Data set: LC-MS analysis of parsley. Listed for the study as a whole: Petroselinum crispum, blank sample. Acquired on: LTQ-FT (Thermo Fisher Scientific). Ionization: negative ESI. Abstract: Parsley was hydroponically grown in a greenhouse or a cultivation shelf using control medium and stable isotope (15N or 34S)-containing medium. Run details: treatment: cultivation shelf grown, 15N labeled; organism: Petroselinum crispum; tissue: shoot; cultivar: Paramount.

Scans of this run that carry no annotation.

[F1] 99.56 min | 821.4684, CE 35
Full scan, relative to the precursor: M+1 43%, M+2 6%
249.2662 12
289.2758 22
290.1305 34
291.2811 16
307.3416 18
407.1844 13
479.3151 7
491.4400 7
526.5516 14
578.6359 12
583.5177 8
612.2106 12
635.2968 7
636.0733 9
749.1063 14
758.5704 33
759.4810 66
771.5300 9
775.4152 19
776.4507 30
777.2758 100
777.9455 20
781.8347 7
786.1829 42
787.0458 35
804.5710 17
805.6143 57
806.4673 25

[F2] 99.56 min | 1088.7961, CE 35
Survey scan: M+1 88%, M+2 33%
683.3864 3
712.9159 6
713.6963 3
758.6365 3
759.5615 32
777.7128 4
801.8163 3
982.1199 3
1005.2097 5
1043.5570 100
1045.6223 3
1062.0142 3
1071.3840 3

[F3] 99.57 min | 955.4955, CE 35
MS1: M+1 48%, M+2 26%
291.3566 2
380.8214 4
469.2414 100
505.3956 3
625.6929 2
626.4222 3
839.7529 2
913.8010 5
938.6021 2

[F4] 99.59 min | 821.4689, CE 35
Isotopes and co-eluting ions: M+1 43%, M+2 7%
250.1737 7
269.1165 13
271.2177 8
291.1889 12
485.1617 11
493.5092 8
525.0494 17
526.3782 7
557.5669 8
582.6303 14
607.6163 8
679.2836 17
696.2563 9
699.1965 7
730.6503 7
749.5081 14
750.9734 8
758.3036 27
759.1336 56
769.7576 14
776.5333 48
777.4754 77
779.4578 12
786.8991 100
788.0443 16
803.1287 8
804.8035 62
805.5763 53

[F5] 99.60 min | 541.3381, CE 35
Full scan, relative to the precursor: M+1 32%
229.0518 3
279.9453 3
339.2252 15
355.6858 5
453.7257 6
455.2770 5
463.3806 5
473.1095 3
481.1472 22
483.5438 8
493.5054 4
497.6719 9
498.4591 3
509.3345 4
523.3453 100
525.3758 9

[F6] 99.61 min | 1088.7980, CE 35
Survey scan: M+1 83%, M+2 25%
307.3025 2
533.2632 3
543.0585 2
573.7972 5
673.8448 12
712.5743 5
758.3283 9
759.4478 13
777.2294 13
818.7361 5
981.0604 9
1001.5154 14
1027.3574 6
1043.1135 56
1043.8682 100
1061.7959 5
1071.4524 7
1072.1572 2

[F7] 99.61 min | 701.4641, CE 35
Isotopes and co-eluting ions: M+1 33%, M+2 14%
255.3089 3
269.1633 3
287.2339 4
325.4045 3
370.3832 3
415.5106 2
431.4148 8
446.5475 5
447.3707 31
448.2990 11
449.8340 3
489.3932 3
537.6407 3
555.6451 100
557.8170 2
575.4910 2
599.3005 3
616.9489 2
627.4535 2
637.6760 3
655.3973 3
657.4636 6
682.2656 3
683.6464 67
684.7642 40
685.6581 42
686.7073 16
701.4642 7

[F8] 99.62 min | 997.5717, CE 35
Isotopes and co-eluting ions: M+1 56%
295.0845 4
355.1701 9
587.9956 15
664.5991 4
668.4457 69
686.5311 7
728.8708 4
812.5541 9
818.7870 12
850.7505 20
940.9086 2
952.9095 15
954.7640 4
956.0641 6
966.4409 3
980.6738 100
981.5299 48

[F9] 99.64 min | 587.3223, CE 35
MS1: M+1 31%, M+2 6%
261.3229 2
279.2449 100
293.2264 2
541.4882 3
543.2968 3
568.7768 4
569.5076 9
570.4106 5

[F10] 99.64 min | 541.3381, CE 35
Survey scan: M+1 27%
196.0778 2
291.0396 3
413.2339 3
427.3884 2
451.3696 3
457.4263 3
460.5566 2
481.4465 29
495.3278 13
497.3447 5
498.5908 8
523.2697 100

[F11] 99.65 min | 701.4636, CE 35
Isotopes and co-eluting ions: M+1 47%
285.3558 3
303.3059 4
387.2160 3
413.3615 7
431.2986 9
433.1983 6
446.4918 5
447.3996 25
448.3365 21
463.3810 3
555.5707 100
655.5662 6
657.6808 6
665.1756 3
672.9311 2
683.4960 80
684.8281 37
685.6207 27
686.7591 25

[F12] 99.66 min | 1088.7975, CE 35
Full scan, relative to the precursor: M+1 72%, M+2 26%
476.3831 5
490.3105 3
527.5452 4
675.7253 5
685.2883 10
713.4516 11
741.5422 4
759.0740 32
759.7754 3
768.3239 3
776.1407 7
781.4112 8
787.6904 3
788.5137 6
789.5889 5
835.4344 3
853.0118 5
991.8132 4
1001.5505 4
1009.5120 3
1025.8700 4
1042.7761 17
1043.7300 100
1045.2906 5
1071.3525 9
1075.2551 7

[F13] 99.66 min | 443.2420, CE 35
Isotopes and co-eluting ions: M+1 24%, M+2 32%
145.0219 21
220.1732 7
227.2662 8
255.1662 6
267.9778 3
277.2214 10
293.1438 8
295.2227 5
305.3359 5
321.2282 7
327.3115 7
335.6793 10
337.7204 5
346.1769 7
353.4299 7
369.1793 9
374.0687 5
381.6791 4
387.3762 100
397.1888 12
398.2754 5
399.2965 45
407.3032 14
409.6887 5
412.4547 5
415.3976 9
424.2805 30
425.3130 39

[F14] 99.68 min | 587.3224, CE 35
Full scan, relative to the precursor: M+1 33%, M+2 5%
279.3278 100
293.0450 2
529.7703 2
569.0597 3

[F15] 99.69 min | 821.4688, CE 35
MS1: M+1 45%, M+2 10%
249.2812 15
262.2531 5
289.2230 57
307.2204 13
361.0325 3
433.3786 4
466.2515 3
483.0146 5
485.2684 7
507.2080 7
523.4099 3
525.0256 13
525.7493 4
543.3524 6
555.3850 4
597.3433 7
609.5829 5
615.7510 7
691.2855 4
716.2165 3
757.2479 20
758.5464 7
761.5576 3
762.2342 3
765.2801 13
775.3706 100
803.5884 19
804.4670 3

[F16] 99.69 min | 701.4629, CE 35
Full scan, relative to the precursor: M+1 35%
285.3411 5
287.2553 3
375.4033 2
413.1825 7
415.4921 3
431.3948 10
447.4542 29
448.4504 3
555.6413 100
603.7932 3
655.5664 2
657.6220 3
680.9219 4
683.6902 40
684.6580 17
685.6777 40
686.6859 24

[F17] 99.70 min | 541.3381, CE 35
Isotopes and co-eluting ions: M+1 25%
311.0806 3
389.2783 4
443.4005 3
453.6828 3
457.4294 2
474.9679 4
479.5577 5
481.4168 13
495.4100 15
498.9306 3
509.3554 7
513.1931 5
523.2995 100
524.1061 5

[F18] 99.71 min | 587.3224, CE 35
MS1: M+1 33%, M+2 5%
279.2803 100
280.3401 55
338.2316 3
500.4102 2
527.2205 2
569.6332 9
570.4355 18
571.4047 8

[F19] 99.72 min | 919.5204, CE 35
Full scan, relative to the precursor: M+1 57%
413.4442 5
431.3591 7
487.3879 10
505.3832 17
755.5558 5
773.5035 100

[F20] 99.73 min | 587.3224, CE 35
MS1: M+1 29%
279.2606 100
533.5643 3
569.1877 8
570.1580 3

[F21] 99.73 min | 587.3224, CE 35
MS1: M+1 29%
279.2534 100
280.3044 29
293.3654 2
336.1372 2
569.9860 9
571.1154 5

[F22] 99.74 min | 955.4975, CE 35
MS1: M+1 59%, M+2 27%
295.2281 14
327.9561 7
401.1756 7
409.1274 6
413.3734 9
434.7446 15
453.4935 14
535.4268 9
575.6560 7
589.1634 17
671.2205 10
677.6530 45
695.3690 11
699.2612 23
700.9100 7
725.3762 9
827.6537 6
828.8487 13
831.2106 25
835.8976 28
837.9102 10
937.4804 100
939.0605 20
939.6606 4

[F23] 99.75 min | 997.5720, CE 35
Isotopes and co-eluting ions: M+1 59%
306.1272 4
588.2344 5
666.3386 27
668.3411 61
691.4697 11
746.8524 8
761.5042 20
784.5582 27
846.5321 19
850.2568 18
882.1775 10
936.7084 38
960.4351 38
980.6207 100
981.4514 17

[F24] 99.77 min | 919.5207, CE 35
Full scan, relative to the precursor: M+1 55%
413.4330 7
431.3726 8
487.4760 10
505.3607 15
755.5373 5
773.5958 100

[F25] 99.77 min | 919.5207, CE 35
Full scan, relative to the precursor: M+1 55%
413.3931 7
414.2704 2
431.3200 10
432.3220 3
487.4601 14
488.4642 5
505.3682 23
506.4402 10
755.5500 6
756.6314 3
773.5547 100
774.5578 66

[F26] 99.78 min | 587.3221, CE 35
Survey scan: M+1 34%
279.2119 100
293.2851 3
377.2511 2
480.9150 3
513.9282 3
534.3961 4
543.4567 2
569.3285 2
570.3179 13

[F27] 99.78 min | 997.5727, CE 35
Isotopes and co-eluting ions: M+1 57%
505.6523 7
516.5916 2
563.5375 5
602.1353 9
649.7360 3
756.5294 4
759.5660 4
783.9780 3
785.4478 5
806.7737 9
890.7112 5
906.1921 4
911.6823 6
913.4285 3
919.0858 7
923.6469 12
953.6392 10
962.5828 5
980.7206 100
981.8424 11

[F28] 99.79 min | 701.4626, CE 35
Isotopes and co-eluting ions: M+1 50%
255.1894 3
268.2828 3
285.0746 7
287.0428 3
362.2718 3
413.4762 7
431.3403 9
447.4633 26
448.4313 18
449.4741 7
475.4001 4
537.1519 4
538.5597 3
555.4938 100
556.5595 44
612.1254 4
616.3400 4
617.6204 4
634.2524 3
658.1392 5
667.5340 3
670.4964 3
682.9347 3
683.5961 38
684.6639 50
685.6610 77
686.7199 32
687.6749 33

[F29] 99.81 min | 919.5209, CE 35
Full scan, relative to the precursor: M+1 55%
413.3293 6
431.3754 6
487.4420 10
505.4538 18
755.5284 5
773.5936 100

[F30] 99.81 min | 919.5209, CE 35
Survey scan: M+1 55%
413.4133 6
431.3149 9
432.4248 3
487.4254 11
488.5276 3
505.3749 19
506.3770 5
755.5217 5
773.5397 100
774.6264 40

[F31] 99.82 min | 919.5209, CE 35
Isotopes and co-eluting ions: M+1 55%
413.4393 3
414.3766 4
431.3442 5
432.4177 7
487.3538 6
488.4343 6
505.4028 9
506.3591 12
507.3619 3
756.4968 5
757.5797 2
773.5031 19
774.5437 100
775.6123 45

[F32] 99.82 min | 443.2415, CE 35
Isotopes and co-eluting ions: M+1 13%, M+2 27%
144.9260 36
211.1865 11
213.2157 12
218.1918 6
268.7054 5
275.1221 4
289.2556 14
293.0017 26
317.3480 13
323.8015 11
337.3989 7
343.0398 4
355.1227 6
380.1436 23
383.2816 29
385.4611 13
388.3483 20
389.3911 46
397.3757 16
398.3316 16
399.2822 56
407.4643 21
415.4774 25
421.0349 18
423.2102 5
425.3127 100
427.3255 4
437.4972 5

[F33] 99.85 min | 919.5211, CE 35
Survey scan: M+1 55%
413.3581 6
431.3669 9
432.3906 2
487.3831 10
488.3771 4
505.3961 21
506.4745 7
755.5448 5
756.4484 2
773.5384 100
774.5668 44

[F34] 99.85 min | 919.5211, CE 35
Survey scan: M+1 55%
413.3408 4
414.4133 4
431.3385 7
432.3424 6
487.4475 6
488.4171 8
505.3569 15
506.3839 16
507.4127 3
756.5247 6
757.6406 3
773.7307 31
774.5864 100
775.5828 33

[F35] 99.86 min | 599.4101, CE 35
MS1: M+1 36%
279.1523 3
287.3252 2
297.3629 6
401.3901 5
417.4589 5
429.3083 2
489.5201 2
515.4996 2
521.3848 3
523.3420 2
537.6438 3
541.7606 8
545.4343 5
553.2958 4
555.1375 3
557.4981 4
563.4729 36
579.3121 2
581.5395 100
584.6009 5

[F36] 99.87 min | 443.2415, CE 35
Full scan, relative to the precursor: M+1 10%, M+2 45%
145.0017 44
175.9400 8
219.2417 9
253.3181 6
255.2260 9
289.2407 8
293.2193 9
327.2322 6
335.3122 22
353.2867 48
357.4044 5
359.1384 11
363.0686 14
369.6645 5
376.3758 6
387.4485 92
389.3706 25
390.4255 6
398.7303 13
399.4409 71
401.3818 14
406.9470 20
415.3857 5
424.6977 21
425.4142 100
427.8453 7
429.4854 5
439.3770 6

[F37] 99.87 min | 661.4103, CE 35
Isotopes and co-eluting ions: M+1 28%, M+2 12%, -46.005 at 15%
197.2308 7
302.2911 12
337.1424 5
359.2776 6
379.3844 9
413.2203 13
485.8235 5
517.4689 6
539.4860 17
543.3338 14
557.2212 42
563.5104 25
571.4800 8
577.4782 4
587.6581 8
597.2715 76
599.3812 8
613.5492 14
615.1359 100
617.3535 15
623.0614 6
625.5762 4
629.2845 6
643.2004 34
643.8122 13
644.4439 17
645.3021 9
646.3320 6

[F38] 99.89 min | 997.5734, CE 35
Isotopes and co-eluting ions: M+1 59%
469.4736 52
473.5739 18
587.1057 7
604.4237 9
607.8107 5
627.4349 5
666.4275 4
667.3745 12
741.4125 5
783.5889 12
784.5122 4
807.1189 5
819.3573 5
918.7229 4
920.8583 20
921.7019 8
952.6272 14
955.7966 18
959.5046 5
964.3528 8
969.7545 16
978.6432 16
979.5466 100
980.5674 86
989.2168 18
991.2891 12

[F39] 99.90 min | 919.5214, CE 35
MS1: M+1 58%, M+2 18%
413.3804 5
414.3548 4
431.3194 5
432.3093 6
487.3109 7
488.4597 5
489.4161 3
505.4837 11
506.4364 13
507.4227 6
756.5871 4
757.5319 4
773.5610 21
774.5568 100
775.6188 50

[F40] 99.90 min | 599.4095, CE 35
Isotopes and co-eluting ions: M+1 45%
177.1879 2
221.1665 3
313.3631 3
327.3082 7
417.3447 3
418.4426 3
419.3821 6
427.5190 3
429.4359 4
431.6638 3
439.3661 3
457.3488 7
479.4377 3
497.4254 2
507.4222 4
523.4943 8
525.4690 3
527.2657 2
537.5784 4
539.6525 14
541.5654 6
545.5220 4
557.3184 4
563.5013 54
579.3336 2
581.4405 100
582.1757 2
583.3603 5

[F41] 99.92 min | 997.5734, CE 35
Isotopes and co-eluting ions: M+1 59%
355.0259 4
431.5237 11
504.3149 7
581.0853 2
602.8339 28
668.3812 5
669.2855 27
672.9423 5
789.4379 6
805.4143 6
863.5450 11
900.2949 3
907.0559 2
953.7046 10
955.5186 24
967.1262 5
971.0686 10
980.6388 45
981.5386 100
982.7231 10

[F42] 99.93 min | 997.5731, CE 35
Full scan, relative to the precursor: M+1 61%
303.3746 17
397.3898 5
405.4030 7
553.3739 8
611.3359 6
642.8985 8
673.8923 18
707.2406 20
717.6034 11
726.5804 3
740.4126 6
796.4017 2
801.4158 11
822.5540 15
932.7281 14
938.6674 3
950.5328 27
967.6469 3
979.5361 19
980.7661 100

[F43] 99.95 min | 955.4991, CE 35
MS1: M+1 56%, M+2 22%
373.3135 12
445.7313 5
453.4318 9
601.8614 12
611.5993 19
634.3824 14
693.0933 21
699.7473 7
700.7285 50
703.6483 19
743.0351 24
754.8905 12
787.4001 23
801.8898 11
832.1536 100
846.6646 9
911.1428 21
919.1583 34
937.7852 24
938.6771 77

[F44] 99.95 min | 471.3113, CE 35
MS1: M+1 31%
409.4861 3
426.2929 2
427.3990 100
453.4244 2

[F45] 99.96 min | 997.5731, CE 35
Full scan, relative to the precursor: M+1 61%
431.3653 4
588.4753 2
641.4037 7
646.5521 5
669.2540 39
671.5859 4
713.4543 10
729.1041 10
739.6396 5
755.6656 17
761.4540 2
815.1150 3
852.7174 4
869.8759 3
938.0109 4
952.0146 8
953.9512 4
955.6763 3
980.7462 25
981.6863 100

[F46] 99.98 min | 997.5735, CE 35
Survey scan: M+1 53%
517.3334 25
545.7274 8
609.6488 18
646.4104 22
651.0989 40
666.3837 52
686.7530 37
705.9599 16
717.9756 45
727.4279 15
730.6378 21
765.1320 26
783.1667 11
850.9399 20
913.3031 16
921.4172 30
923.1696 10
925.6038 8
935.3339 9
944.8827 6
953.1748 9
960.7837 25
961.6348 20
977.5500 100
979.0829 59
979.6946 36
980.6056 80
995.6747 47

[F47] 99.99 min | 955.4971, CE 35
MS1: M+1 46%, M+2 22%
446.6938 15
519.7159 7
619.4240 19
623.3541 10
627.4507 9
658.6709 9
700.6416 18
702.1301 11
759.5129 14
774.7114 9
835.3682 6
841.5555 10
891.8483 12
900.0386 54
909.3027 15
911.0889 15
912.3927 39
917.3129 5
923.4654 100
936.6999 18
937.4839 12
938.2002 22
938.9738 65

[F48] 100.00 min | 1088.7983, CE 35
397.3197 16
444.0276 5
712.9207 14
758.6975 5
759.6434 5
833.4342 9
943.3965 8
1043.6326 100
1046.1663 14
1061.3335 5
1071.4009 15
1072.0177 2

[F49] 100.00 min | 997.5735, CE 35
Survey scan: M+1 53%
585.3461 3
634.5360 2
668.6893 7
669.5001 12
691.6331 5
730.7834 4
761.8441 2
851.5471 11
868.2216 3
907.1605 8
953.5220 5
960.5660 8
978.1997 3
978.9563 4
980.7854 28
981.5287 100
982.5077 11

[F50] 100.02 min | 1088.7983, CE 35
474.1221 2
504.1398 3
533.2750 2
712.6006 8
713.8187 10
728.7986 3
757.8566 5
758.5452 16
759.5387 33
835.2179 3
836.6429 2
838.1667 3
867.9882 4
981.1091 3
1042.6149 44
1043.5995 100
1071.1348 5

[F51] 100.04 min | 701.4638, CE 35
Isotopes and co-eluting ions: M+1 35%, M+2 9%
267.1969 3
345.1685 3
413.3743 5
431.1517 4
433.7051 3
444.7957 3
447.3990 63
448.5211 7
519.5435 2
555.4971 100
603.8339 2
609.5937 4
613.6234 2
625.6050 3
627.1984 8
629.3937 3
644.1589 5
655.1410 15
665.5621 4
673.5505 3
683.6458 88
684.7979 48
685.7304 58
686.6337 20
